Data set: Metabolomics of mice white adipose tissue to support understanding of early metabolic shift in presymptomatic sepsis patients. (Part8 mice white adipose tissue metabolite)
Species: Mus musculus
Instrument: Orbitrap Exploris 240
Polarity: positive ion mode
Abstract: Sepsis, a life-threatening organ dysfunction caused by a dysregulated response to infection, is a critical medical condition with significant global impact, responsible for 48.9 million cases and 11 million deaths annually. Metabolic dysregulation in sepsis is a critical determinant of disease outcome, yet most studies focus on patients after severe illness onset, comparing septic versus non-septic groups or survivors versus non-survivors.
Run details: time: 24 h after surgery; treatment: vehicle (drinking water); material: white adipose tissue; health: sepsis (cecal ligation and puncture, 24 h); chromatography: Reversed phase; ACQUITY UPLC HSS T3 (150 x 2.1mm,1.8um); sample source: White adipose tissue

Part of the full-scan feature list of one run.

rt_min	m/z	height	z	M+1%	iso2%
5.06	457.155	1.2e5	-	-	-
5.06	368.193	7.4e4	-	-	-
5.06	254.139	7.4e4	-	-	-
5.06	514.943	7.0e4	-	-	-
5.07	159.028	1.2e5	-	-	-
5.07	327.122	7.7e4	-	-	-
5.08	442.769	2.2e5	2	61	-
5.09	307.122	4.6e5	-	-	-
5.09	348.036	1.9e5	-	-	-
5.09	151.062	6.9e4	-	-	-
5.10	245.100	4.3e5	1	12	-
5.10	224.122	1.2e5	-	-	-
5.12	199.180	3.4e5	1	11	-
5.13	284.099	5.0e5	-	-	-
5.13	152.057	4.2e5	-	-	-
5.13	246.206	1.2e5	-	-	-
5.13	306.081	8.2e4	-	-	-
5.13	130.159	6.9e4	-	-	-
5.14	144.066	2.7e5	-	-	-
5.14	204.087	1.5e5	-	-	-
5.14	271.075	1.0e5	-	-	-
5.15	203.139	5.0e5	-	-	-
5.16	89.060	8.2e5	1	4	-
5.16	173.078	2.1e5	-	-	-
5.16	168.123	1.9e5	-	-	-
5.16	133.086	1.8e5	-	-	-
5.16	187.144	1.5e5	-	-	-
5.17	346.091	2.0e5	-	-	-
5.17	451.250	7.6e4	-	-	-
5.17	83.049	6.8e4	-	-	-
5.19	293.113	1.8e5	-	-	-
5.20	243.183	7.7e5	2	26	-
5.20	275.075	5.6e5	-	-	-
5.20	236.128	3.2e5	1	16	-
5.20	485.359	3.1e5	-	-	-
5.20	334.690	2.1e5	-	-	-
5.20	291.049	1.6e5	-	-	-
5.20	253.118	1.2e5	-	-	-
5.20	271.092	8.9e4	-	-	-
5.20	159.028	8.1e4	-	-	-
5.20	184.060	7.2e4	-	-	-
5.21	99.044	3.9e5	-	-	-
5.22	601.032	3.7e5	3	91	-
5.22	451.026	8.3e4	-	-	-
5.22	451.276	8.0e4	-	-	-
5.22	71.049	7.1e4	-	-	-
5.23	244.191	6.5e5	-	-	-
5.25	115.075	1.5e5	-	-	-
5.25	310.140	1.2e5	-	-	-
5.26	152.057	7.0e5	1	6	-
5.26	189.123	3.4e5	-	-	-
5.26	268.104	1.7e5	-	-	-
5.26	290.086	7.7e4	-	-	-
5.27	150.969	5.5e5	1	3	-
5.27	160.076	3.7e5	1	12	-
5.27	144.066	2.6e5	-	-	-
5.27	69.034	1.9e5	-	-	-
5.28	165.031	3.0e5	1	7	-
5.28	89.964	2.5e5	-	-	-
5.28	219.134	1.9e5	-	-	-
5.28	484.828	6.9e4	-	-	-
5.29	462.269	3.5e5	2	52	-
5.29	240.144	1.2e5	-	-	-
5.31	406.711	1.2e5	2	37	-
5.31	464.235	8.9e4	-	-	-
5.31	149.081	8.5e4	-	-	-
5.33	302.196	6.3e5	-	-	-
5.33	217.155	4.6e5	-	-	-
5.33	367.150	1.1e5	-	-	-
5.34	192.065	7.1e5	1	11	-
5.34	558.333	3.4e5	3	87	-
5.34	323.039	2.3e5	-	-	-
5.34	133.049	1.5e5	-	-	-
5.34	94.065	1.3e5	-	-	-
5.34	122.096	9.7e4	-	-	-
5.35	345.224	2.2e5	-	-	-
5.37	294.145	9.1e4	-	-	-
5.38	276.181	3.7e5	-	-	-
5.39	250.144	3.2e5	1	15	-
5.39	220.146	1.2e5	-	-	-
5.39	151.061	1.0e5	-	-	-
5.39	190.107	1.0e5	-	-	-
5.40	98.175	3.9e5	-	-	-
5.40	150.055	2.1e5	-	-	-
5.40	276.108	1.7e5	1	14	-
5.40	101.060	1.5e5	-	-	-
5.40	172.097	7.1e4	-	-	-
5.40	81.033	7.1e4	-	-	-
5.42	629.859	1.6e5	2	62	-
5.42	199.108	7.2e4	-	-	-
5.43	260.160	1.3e5	-	-	-
5.43	326.146	1.0e5	-	-	-
5.43	267.134	7.0e4	-	-	-
5.45	144.066	3.4e5	-	-	-
5.45	298.115	3.1e5	-	-	-
5.45	166.072	1.9e5	-	-	-
5.45	146.081	1.8e5	-	-	-
5.45	76.039	1.7e5	-	-	-
5.46	164.074	2.5e5	-	-	-
5.46	136.062	2.2e5	-	-	-
5.46	88.112	2.1e5	-	-	-
5.46	334.186	1.2e5	-	-	-
5.46	230.139	1.1e5	-	-	-
5.46	314.850	7.1e4	-	-	-
5.47	144.138	2.0e5	-	-	-
5.47	100.112	1.1e5	-	-	-
5.48	138.128	1.3e5	-	-	-
5.49	239.149	2.3e5	-	-	-
5.49	256.175	1.7e5	-	-	-
5.51	252.159	7.9e5	1	14	-
5.51	155.081	1.5e5	-	-	-
5.51	149.961	1.1e5	-	-	-
5.53	596.295	6.7e5	-	-	-
5.53	801.362	5.6e5	-	-	-
5.53	612.264	5.3e5	-	-	-
5.53	138.093	4.8e5	-	-	-
5.53	237.087	3.7e5	-	-	-
5.53	109.092	3.0e5	-	-	-
5.53	595.288	2.7e5	-	-	-
5.53	113.087	2.7e5	-	-	-
5.53	479.763	2.6e5	-	-	-
5.53	129.128	2.4e5	-	-	-
5.53	136.081	2.3e5	-	-	-
5.53	446.183	2.1e5	-	-	-
5.53	291.064	2.1e5	-	-	-
5.53	611.263	1.8e5	-	-	-
5.53	447.189	1.8e5	-	-	-
5.53	110.098	1.7e5	-	-	-
5.53	108.086	1.6e5	-	-	-
5.53	423.167	1.6e5	-	-	-
5.53	604.278	1.5e5	-	-	-
5.53	315.065	1.4e5	-	-	-
5.53	258.089	1.3e5	-	-	-
5.53	972.479	1.2e5	-	-	-
5.53	155.097	1.2e5	-	-	-
5.53	385.213	1.2e5	-	-	-
5.53	159.013	1.1e5	-	-	-
5.53	399.189	1.1e5	-	-	-
5.53	272.066	1.1e5	-	-	-
5.53	98.099	1.1e5	-	-	-
5.53	112.081	1.1e5	-	-	-
5.53	416.227	9.8e4	-	-	-
5.53	551.146	7.8e4	-	-	-
5.53	278.057	7.5e4	-	-	-
5.53	211.144	7.1e4	-	-	-
5.54	126.118	7.4e5	-	-	-
5.54	265.079	4.5e5	1	11	-
5.54	175.134	4.2e5	-	-	-
5.54	567.877	3.0e5	-	-	-
5.54	172.124	2.7e5	-	-	-
5.54	745.429	2.3e5	-	-	-
5.54	195.112	2.3e5	-	-	-
5.54	400.178	2.2e5	-	-	-
5.54	674.239	1.4e5	-	-	-
5.54	273.055	1.3e5	-	-	-
5.54	437.162	1.0e5	-	-	-
5.54	419.316	9.5e4	-	-	-
5.54	821.347	8.4e4	-	-	-
5.54	212.092	8.2e4	-	-	-
5.55	359.240	2.3e5	-	-	-
5.55	221.095	2.2e5	-	-	-
5.55	100.076	2.2e5	-	-	-
5.55	225.196	1.2e5	-	-	-
5.55	296.043	1.0e5	-	-	-
5.56	322.187	2.7e5	-	-	-
5.56	227.139	9.1e4	-	-	-
5.57	209.102	3.5e5	-	-	-
5.57	233.150	1.8e5	-	-	-
5.57	368.145	1.2e5	-	-	-
5.57	163.096	1.1e5	-	-	-
5.57	231.084	8.0e4	-	-	-
5.57	191.091	6.8e4	-	-	-
5.58	80.049	7.2e5	-	-	-
5.58	188.068	4.0e5	-	-	-
5.58	149.060	3.3e5	-	-	-
5.58	266.011	3.0e5	-	-	-
5.58	208.133	2.8e5	1	14	-
5.58	188.092	2.2e5	-	-	-
5.58	131.049	1.8e5	-	-	-
5.58	184.170	1.1e5	-	-	-
5.58	114.066	7.8e4	-	-	-
5.58	103.054	7.7e4	-	-	-
5.59	249.127	2.3e5	-	-	-
5.59	256.850	1.0e5	-	-	-
5.60	384.772	4.3e5	2	49	-
5.60	221.170	3.0e5	2	26	-
5.60	487.294	1.0e5	-	-	-
5.62	300.217	3.9e5	-	-	-
5.63	545.305	4.5e5	3	84	-
5.63	222.149	2.6e5	1	19	-
5.63	260.160	2.5e5	-	-	-
5.64	264.159	1.5e5	-	-	-
5.64	467.348	1.1e5	-	-	-
5.64	234.177	9.1e4	-	-	-
5.64	605.955	7.0e4	3	129	-
5.65	136.112	8.2e4	-	-	-
5.66	295.129	1.2e5	-	-	-
5.67	281.150	4.2e5	-	-	-
5.67	180.102	9.8e4	-	-	-
5.67	229.118	8.2e4	-	-	-
5.69	398.141	4.9e5	1	16	-
5.69	217.105	3.9e5	-	-	-
5.69	177.112	3.6e5	-	-	-
5.69	334.186	1.4e5	-	-	-
5.69	212.149	8.5e4	-	-	-
5.70	219.134	5.1e5	-	-	-
5.70	241.215	3.7e5	-	-	-
5.70	494.261	3.3e5	-	-	-
5.70	137.046	2.7e5	-	-	-
5.70	251.077	2.5e5	-	-	-
5.71	377.146	2.1e5	1	17	-
5.71	437.251	1.3e5	-	-	-
5.71	399.185	7.2e4	-	-	-
5.72	318.191	9.2e4	-	-	-
5.73	306.197	5.4e5	2	34	-
5.73	286.182	4.0e5	2	29	-
5.74	481.798	3.0e5	2	41	-
5.74	203.139	2.3e5	-	-	-
5.74	321.535	2.1e5	3	48	-
5.74	246.145	1.4e5	-	-	-
5.74	625.682	9.4e4	-	-	-
5.74	677.362	7.3e4	3	105	-
5.76	256.850	6.4e5	3	50	-
5.76	250.144	8.2e4	-	-	-
5.77	300.202	3.1e5	-	-	-
5.77	283.175	1.8e5	-	-	-
5.77	264.188	1.3e5	-	-	-
5.77	293.191	1.2e5	-	-	-
5.78	104.963	2.0e5	-	-	-
5.78	264.873	1.8e5	-	-	-
5.78	261.144	7.5e4	-	-	-
5.79	412.711	5.3e5	2	39	-
5.79	664.786	1.7e5	2	77	-
5.79	360.213	6.9e4	-	-	-
5.80	202.107	6.9e5	-	-	-
5.80	260.160	6.1e5	-	-	-
5.80	90.055	4.6e5	-	-	-
5.80	184.097	2.0e5	-	-	-
5.80	243.134	1.7e5	-	-	-
5.80	258.074	1.5e5	-	-	-
5.80	188.128	7.9e4	-	-	-
5.81	269.159	4.9e5	1	12	-
5.81	449.218	2.6e5	-	-	-
5.81	237.123	2.0e5	-	-	-
5.81	240.078	1.4e5	-	-	-
5.81	671.805	1.2e5	-	-	-
5.81	312.130	1.1e5	-	-	-
5.81	265.196	9.6e4	-	-	-
5.82	206.139	7.5e5	1	8	-
5.82	384.115	4.6e5	1	18	-
5.82	196.097	2.5e5	-	-	-
5.82	459.256	1.5e5	-	-	-
5.82	249.127	1.3e5	-	-	-
5.82	517.275	1.1e5	2	63	-
5.82	228.121	8.2e4	-	-	-
5.84	234.177	2.6e5	-	-	-
5.84	193.138	2.4e5	-	-	-
5.84	467.348	1.7e5	-	-	-
5.84	196.170	1.6e5	-	-	-
5.85	254.094	1.7e5	-	-	-
5.85	189.123	9.2e4	-	-	-
5.85	165.112	7.3e4	-	-	-
5.86	553.305	2.2e5	-	-	-
5.87	132.102	1.9e5	-	-	-
5.87	597.372	1.5e5	-	-	-
5.87	263.889	1.4e5	-	-	-
5.87	285.217	7.6e4	-	-	-
5.88	87.044	1.6e5	-	-	-
5.89	300.217	7.3e5	1	18	-
5.89	233.149	6.7e5	-	-	-
5.89	304.176	2.1e5	1	14	-
5.89	252.109	1.5e5	-	-	-
5.91	133.050	2.7e5	-	-	-
5.91	85.028	1.0e5	-	-	-
5.92	269.159	3.7e5	1	11	-
5.92	663.354	1.5e5	3	81	-
5.92	135.102	1.5e5	-	-	-
5.92	292.201	1.4e5	-	-	-
5.92	758.422	1.1e5	3	112	-
5.92	157.083	1.1e5	-	-	-
5.92	235.118	6.9e4	-	-	-
5.93	253.128	8.4e5	1	11	4
5.93	436.260	2.5e5	3	73	-
5.93	270.155	2.2e5	-	-	-
5.93	653.887	1.8e5	-	-	-
5.93	300.199	1.4e5	-	-	-
5.93	375.767	9.9e4	2	54	-
5.93	734.302	8.3e4	-	-	-
5.93	114.066	7.7e4	-	-	-
5.94	293.191	4.3e5	-	-	-
5.94	159.102	3.6e5	-	-	-
5.94	276.181	3.5e5	-	-	-
5.94	258.170	3.1e5	-	-	-
5.94	85.065	1.9e5	-	-	-
5.94	585.375	1.8e5	-	-	-
5.95	264.188	2.4e5	-	-	-
5.95	376.187	2.1e5	-	-	-
5.95	95.060	2.0e5	-	-	-
5.95	344.211	1.4e5	-	-	-
5.95	71.049	7.4e4	-	-	-
5.96	526.361	4.0e5	2	59	-
5.96	231.170	3.0e5	-	-	-
5.96	351.578	2.7e5	-	-	-
5.96	313.122	1.0e5	-	-	-
5.98	250.093	5.7e5	-	-	-
5.98	344.228	3.2e5	-	-	-
5.98	635.303	8.5e4	-	-	-
5.99	243.134	2.9e5	-	-	-
5.99	261.144	2.1e5	-	-	-
5.99	165.112	1.8e5	-	-	-
5.99	183.149	1.6e5	-	-	-
5.99	103.075	7.9e4	-	-	-
5.99	199.108	7.0e4	-	-	-
6.00	580.955	1.0e5	-	-	-
6.00	658.341	1.0e5	3	115	-
6.01	203.139	4.3e5	-	-	-
6.01	261.131	2.9e5	-	-	-
6.01	177.112	2.6e5	-	-	-
6.01	86.096	2.1e5	-	-	-
6.01	362.759	1.7e5	-	-	-
6.01	166.086	1.3e5	-	-	-
6.01	233.149	1.2e5	-	-	-
6.01	494.793	1.2e5	-	-	-
6.02	247.129	1.9e5	-	-	-
6.02	375.767	1.9e5	2	50	-
6.02	195.113	8.2e4	-	-	-
6.02	186.112	8.1e4	-	-	-
6.02	774.377	7.1e4	2	83	-
6.03	351.243	4.3e5	-	-	-
6.03	351.912	9.7e4	-	-	-
6.04	229.155	1.9e5	-	-	-
6.04	692.379	1.1e5	-	-	-
6.04	274.176	6.9e4	-	-	-
6.06	235.111	4.4e5	-	-	-
6.06	313.186	3.6e5	1	14	-
6.06	330.212	1.4e5	-	-	-
6.06	208.133	1.3e5	-	-	-
6.06	843.288	7.4e4	-	-	-
6.06	771.152	6.8e4	-	-	-
6.07	617.554	5.3e5	-	-	-
6.07	253.118	4.0e5	-	-	-
6.07	617.303	4.0e5	2	101	-
6.07	292.201	2.0e5	-	-	-
6.07	295.165	2.0e5	-	-	-
6.07	618.055	1.8e5	-	-	-
6.07	347.145	1.7e5	-	-	-
6.08	647.679	1.6e5	3	107	-
6.08	171.114	1.1e5	-	-	-
6.08	244.154	1.1e5	-	-	-
6.09	500.259	7.1e5	2	50	-
6.09	280.129	1.8e5	-	-	-
6.09	563.666	1.4e5	3	126	-
6.09	336.159	1.2e5	-	-	-
6.09	434.780	1.0e5	-	-	-
6.10	350.217	7.2e5	2	32	-
6.10	404.706	3.7e5	2	42	-
6.10	571.286	2.6e5	2	71	-
6.10	430.266	1.4e5	-	-	-
6.10	328.160	1.3e5	-	-	-
6.11	332.218	3.9e5	-	-	-
6.11	388.254	2.8e5	-	-	-
6.11	294.145	2.5e5	-	-	-
6.11	589.320	1.6e5	-	-	-
6.13	135.102	4.6e5	1	6	-
6.13	222.149	3.7e5	-	-	-
6.13	113.096	3.4e5	-	-	-
6.13	117.091	3.3e5	-	-	-
6.13	157.083	3.0e5	-	-	-
6.13	158.118	2.6e5	-	-	-
6.13	276.181	2.3e5	-	-	-
6.13	653.307	1.9e5	2	82	-
6.13	177.112	1.7e5	-	-	-
6.13	676.358	1.4e5	2	85	-
6.13	152.128	1.0e5	-	-	-
6.13	203.091	9.5e4	-	-	-
6.13	219.123	7.4e4	-	-	-
6.14	225.121	6.4e5	1	10	-
6.14	263.142	3.3e5	-	-	-
6.14	313.186	3.3e5	-	-	-
6.14	290.171	2.7e5	-	-	-
6.14	203.139	2.0e5	-	-	-
6.14	348.177	1.2e5	-	-	-
6.14	667.950	7.4e4	-	-	-
6.15	299.196	9.3e4	-	-	-
6.16	314.181	5.7e5	-	-	-
6.16	297.154	5.0e5	-	-	-
6.16	158.027	3.2e5	-	-	-
6.16	445.636	2.1e5	3	80	-
6.16	282.170	1.9e5	-	-	-
6.16	701.722	1.3e5	-	-	-
6.16	585.961	1.1e5	-	-	-
6.16	146.060	1.0e5	-	-	-
6.17	387.271	2.0e5	-	-	-
6.17	295.165	1.7e5	-	-	-
6.17	179.128	1.6e5	-	-	-
6.17	184.144	1.1e5	-	-	-
6.17	368.229	8.9e4	-	-	-
6.18	827.407	5.3e5	3	147	-
6.18	621.058	5.1e5	-	-	-
6.18	670.063	3.9e5	3	127	-
